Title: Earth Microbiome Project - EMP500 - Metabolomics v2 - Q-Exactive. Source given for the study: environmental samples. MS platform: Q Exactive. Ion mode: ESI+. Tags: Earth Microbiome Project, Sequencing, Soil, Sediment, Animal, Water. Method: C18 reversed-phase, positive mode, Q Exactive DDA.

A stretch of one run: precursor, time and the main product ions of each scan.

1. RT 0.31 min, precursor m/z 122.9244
58.9982 (63) 72.9373 (32) 77.0085 (72) 80.0496 (114) 82.0139 (98) 90.9477 (27) 96.0442 (31) 96.0808 (38) 100.0243 (999) 118.0348 (405)

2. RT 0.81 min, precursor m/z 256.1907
52.9265 (61) 54.0265 (55) 94.0467 (69) 100.0896 (70) 256.1905 (999)

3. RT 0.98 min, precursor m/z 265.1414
59.9606 (54) 67.0546 (57) 77.9068 (81) 83.0855 (93) 122.0714 (85) 163.0259 (68) 265.1397 (999)

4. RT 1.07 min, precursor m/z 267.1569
53.8927 (75) 70.0655 (125) 110.8647 (77) 130.9339 (81) 197.0123 (249) 209.0791 (135) 267.1567 (999)

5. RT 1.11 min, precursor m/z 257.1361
140.0683 (206) 165.1483 (48) 171.0030 (51) 191.7946 (52) 207.7862 (51) 239.1255 (164) 257.1356 (999)

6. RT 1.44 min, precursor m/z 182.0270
99.0442 (179) 122.9378 (36) 124.9815 (38) 133.0288 (40) 146.9434 (37) 154.0951 (43) 176.9805 (71) 182.0270 (999)

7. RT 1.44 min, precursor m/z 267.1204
70.0654 (78) 108.8877 (34) 112.0867 (44) 197.0128 (128) 246.2546 (39) 257.0340 (66) 267.1203 (999)

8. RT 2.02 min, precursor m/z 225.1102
81.0700 (98) 85.0649 (110) 95.0492 (221) 95.0855 (93) 99.0440 (158) 109.0647 (127) 111.0805 (99) 207.0998 (152) 207.1376 (223) 225.1097 (999)

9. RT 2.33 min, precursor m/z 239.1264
97.0285 (48) 99.0441 (111) 109.0654 (45) 119.0856 (66) 149.0953 (47) 161.0957 (44) 193.0854 (84) 221.0800 (46) 221.1157 (65) 239.1255 (999)

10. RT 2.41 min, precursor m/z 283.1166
265.1412 (999) 283.1158 (743)

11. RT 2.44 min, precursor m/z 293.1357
65.0567 (30) 70.0655 (45) 95.0493 (46) 112.0869 (38) 123.0442 (39) 123.1173 (46) 275.1265 (112) 293.1359 (999)

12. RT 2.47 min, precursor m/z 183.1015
95.0492 (218) 95.0857 (262) 99.0441 (999) 123.0804 (429) 125.0597 (274) 127.0753 (244) 137.0962 (235) 155.1067 (243) 165.0910 (334) 183.1031 (513)

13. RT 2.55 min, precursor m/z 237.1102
85.0652 (46) 97.0649 (64) 99.0440 (50) 109.0649 (110) 123.0804 (51) 149.0958 (76) 177.0908 (67) 219.1014 (67) 219.1368 (55) 237.1101 (999)

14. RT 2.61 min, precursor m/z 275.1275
144.0571 (135) 145.0645 (136) 157.0646 (129) 161.0961 (468) 173.0598 (144) 185.0960 (507) 189.1272 (420) 215.0702 (999) 233.0809 (379) 257.1153 (170)

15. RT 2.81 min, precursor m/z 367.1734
207.1004 (61) 223.1311 (33) 228.0563 (27) 251.1261 (36) 309.1678 (84) 316.9962 (39) 321.1620 (31) 349.1620 (66) 349.2003 (143) 367.1713 (999)

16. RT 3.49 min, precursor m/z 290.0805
69.0702 (376) 81.0699 (473) 93.0700 (420) 105.0336 (999) 135.0796 (395) 149.0601 (618) 197.0120 (972) 267.1016 (344) 272.1279 (595) 272.1724 (520)

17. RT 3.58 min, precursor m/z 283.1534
99.0441 (687) 101.0597 (468) 137.0960 (286) 163.1116 (390) 205.1222 (537) 223.1327 (828) 227.1276 (316) 247.1327 (540) 265.1432 (999) 283.1516 (565)

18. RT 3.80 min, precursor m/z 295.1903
95.0856 (410) 107.0853 (331) 125.0598 (461) 125.0961 (535) 127.1117 (513) 133.1010 (275) 167.1065 (346) 209.1173 (999) 277.1797 (312) 295.1878 (671)

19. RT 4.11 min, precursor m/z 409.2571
93.0698 (106) 95.0854 (116) 97.0647 (93) 99.0442 (118) 109.0646 (106) 125.0960 (154) 153.0908 (90) 165.0909 (89) 167.0699 (100) 409.2569 (999)

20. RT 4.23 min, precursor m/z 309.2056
71.0495 (200) 99.0440 (552) 109.0648 (257) 127.1116 (379) 163.1116 (202) 205.1223 (994) 223.1327 (725) 273.1847 (177) 291.1946 (601) 309.2036 (999)

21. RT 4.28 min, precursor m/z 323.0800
56.9652 (51) 81.0700 (45) 95.0854 (49) 179.0013 (109) 197.0120 (999) 215.0226 (390) 237.0436 (42) 295.0851 (334) 313.0956 (78) 323.0804 (300)

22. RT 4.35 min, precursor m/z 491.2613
99.0437 (761) 109.0646 (912) 123.0802 (580) 125.0962 (933) 163.1105 (547) 225.1094 (617) 239.1766 (541) 335.1825 (999) 407.2802 (535) 473.2534 (580)

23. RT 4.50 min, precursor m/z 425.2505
59.0496 (98) 71.0495 (89) 81.0700 (126) 93.0699 (115) 95.0854 (124) 99.0442 (118) 107.0855 (102) 119.0855 (90) 125.0960 (139) 425.2518 (999)

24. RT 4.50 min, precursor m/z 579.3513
125.0958 (75) 173.8282 (50) 228.2203 (58) 238.0116 (57) 379.2082 (93) 437.2528 (109) 463.2661 (190) 579.3503 (999)

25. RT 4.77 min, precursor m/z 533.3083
99.0439 (108) 307.1511 (126) 317.1736 (86) 333.1673 (96) 333.2032 (120) 349.1986 (118) 377.1919 (94) 417.2259 (138) 475.2665 (103) 533.3146 (999)

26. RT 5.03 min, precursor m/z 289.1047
93.0698 (176) 95.0856 (265) 105.0695 (183) 107.0856 (185) 109.1014 (190) 119.0857 (229) 123.0801 (160) 159.1167 (175) 271.1690 (237) 289.1047 (999)

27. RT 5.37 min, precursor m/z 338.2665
109.0644 (87) 121.1012 (74) 123.0800 (79) 137.0593 (104) 259.1699 (66) 261.2216 (73) 285.1488 (86) 296.2583 (85) 303.1588 (107) 338.2676 (999)

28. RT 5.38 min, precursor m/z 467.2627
81.0699 (150) 93.0700 (118) 95.0853 (118) 107.0854 (158) 119.0855 (107) 121.1011 (115) 123.0801 (105) 137.0965 (99) 163.1112 (97) 467.2560 (999)

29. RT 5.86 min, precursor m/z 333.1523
93.0700 (24) 95.0491 (65) 95.0857 (25) 105.0335 (999) 149.0597 (851) 179.0019 (49) 197.0121 (232) 215.0226 (93) 267.0537 (83) 285.0653 (25)

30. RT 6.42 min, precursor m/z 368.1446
67.0547 (62) 81.0703 (94) 93.0697 (91) 95.0855 (140) 108.0888 (63) 109.1018 (65) 149.1326 (65) 157.1015 (71) 309.1500 (112) 368.1446 (999)

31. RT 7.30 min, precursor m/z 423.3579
57.0704 (25) 134.9839 (34) 152.9946 (194) 162.9790 (207) 180.9895 (999) 199.0000 (54) 237.0521 (125) 293.1145 (27) 311.1252 (36)

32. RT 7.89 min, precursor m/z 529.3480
57.0704 (23) 71.0857 (20) 81.0699 (28) 95.0854 (22) 133.0848 (29) 135.1172 (22) 233.1148 (260) 319.2243 (999) 330.8741 (23) 529.3528 (609)

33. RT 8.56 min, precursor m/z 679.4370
57.0702 (122) 97.0649 (110) 178.0284 (95) 197.0792 (136) 225.0743 (241) 376.0059 (103) 465.1241 (97) 491.3342 (173) 495.5351 (98) 679.4413 (999)

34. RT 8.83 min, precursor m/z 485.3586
57.0703 (507) 84.9267 (486) 85.0652 (461) 109.1008 (999) 162.1928 (473) 193.1224 (444) 217.7678 (486) 378.2853 (471) 402.7943 (465) 419.8239 (488)

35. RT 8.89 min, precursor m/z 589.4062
116.8701 (36) 186.1483 (35) 233.1128 (55) 239.0871 (32) 239.8764 (40) 333.1674 (435) 449.3224 (152) 493.0009 (36) 495.5818 (37) 589.4058 (999)

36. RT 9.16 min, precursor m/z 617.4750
103.1311 (57) 261.1445 (120) 316.2954 (55) 317.1721 (113) 317.2065 (66) 319.2248 (263) 333.1668 (153) 335.2195 (347) 361.1981 (167) 617.4689 (999)

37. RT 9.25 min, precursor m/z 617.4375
98.8669 (64) 137.9524 (61) 204.8799 (66) 261.1458 (78) 333.1675 (116) 335.2208 (157) 361.1989 (110) 571.3625 (78) 617.4363 (999)

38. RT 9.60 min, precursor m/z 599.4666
66.8867 (35) 68.0553 (35) 83.8789 (40) 118.9212 (42) 315.1569 (167) 319.2242 (999) 343.1864 (48) 346.3083 (51) 599.4656 (919)

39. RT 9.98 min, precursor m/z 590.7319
79.9976 (101) 247.7792 (97) 257.2230 (118) 313.0639 (108) 340.6667 (125) 456.2384 (109) 526.0345 (110) 590.7326 (999)

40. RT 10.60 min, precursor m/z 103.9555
62.9295 (999) 64.5535 (35) 70.2152 (35) 81.6383 (39) 84.2996 (40) 95.6721 (40) 100.2133 (40)

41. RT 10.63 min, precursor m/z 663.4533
57.0704 (256) 251.0478 (23) 327.0782 (260) 383.1405 (472) 439.2030 (658) 495.2660 (999) 551.3279 (421) 607.3918 (198) 663.4573 (21)

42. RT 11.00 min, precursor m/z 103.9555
62.9295 (999) 68.7850 (20) 80.7162 (21) 88.7703 (21) 90.2305 (28) 103.9558 (26)

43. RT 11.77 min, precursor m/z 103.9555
62.9295 (999)

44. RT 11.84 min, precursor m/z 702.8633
90.9767 (533) 158.9640 (597) 226.9515 (999) 294.9398 (34) 362.9266 (144) 430.9164 (31)

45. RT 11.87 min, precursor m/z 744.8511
64.9778 (526) 90.9768 (50) 158.9643 (47) 200.9522 (999) 226.9519 (32) 231.7480 (27) 330.3584 (25) 336.9273 (284) 404.9160 (57) 495.8127 (29)

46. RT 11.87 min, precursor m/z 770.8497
63.9523 (43) 90.9769 (329) 158.9639 (446) 190.8853 (54) 226.9515 (999) 362.9270 (184) 637.5526 (58) 704.4122 (57)

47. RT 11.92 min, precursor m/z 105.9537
60.9869 (52) 64.9276 (733) 78.9972 (161) 97.0077 (999) 99.0033 (113)

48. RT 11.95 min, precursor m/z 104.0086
60.9869 (35) 61.9282 (27) 62.9295 (999) 78.9973 (85) 97.0077 (604) 99.0033 (52)

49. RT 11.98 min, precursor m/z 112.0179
70.9421 (999) 71.9405 (64) 88.0043 (56) 88.9524 (757) 89.0020 (647) 97.0096 (37) 98.0072 (359) 106.9629 (221)

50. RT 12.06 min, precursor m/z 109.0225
67.9352 (999) 68.9430 (57) 72.9374 (104) 77.9990 (71) 85.9456 (60) 86.0065 (518) 87.0041 (687) 90.9477 (91) 95.0116 (57) 96.0093 (72)

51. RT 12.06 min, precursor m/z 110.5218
72.9374 (47) 77.9989 (139) 87.0041 (999) 88.0042 (107) 90.9477 (52) 96.0093 (72) 97.0095 (49) 108.9583 (24)

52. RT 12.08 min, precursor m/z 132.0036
62.9295 (449) 72.9374 (999) 88.0043 (281) 90.9033 (282) 90.9477 (774) 99.0033 (337) 108.9583 (239) 113.9637 (659) 121.9662 (368) 122.0192 (660)

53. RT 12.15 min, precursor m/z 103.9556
58.0656 (21) 60.9869 (56) 62.9295 (279) 78.9972 (136) 97.0077 (999) 99.0033 (88)

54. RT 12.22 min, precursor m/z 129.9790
70.9422 (112) 77.9989 (69) 86.0066 (90) 87.0042 (999) 88.9526 (196) 96.0094 (137) 97.0077 (247) 111.9684 (72) 113.9638 (202) 120.0240 (55)

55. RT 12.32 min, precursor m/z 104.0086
58.0656 (58) 60.9869 (38) 62.9295 (144) 78.9973 (119) 97.0077 (999) 99.0034 (81)
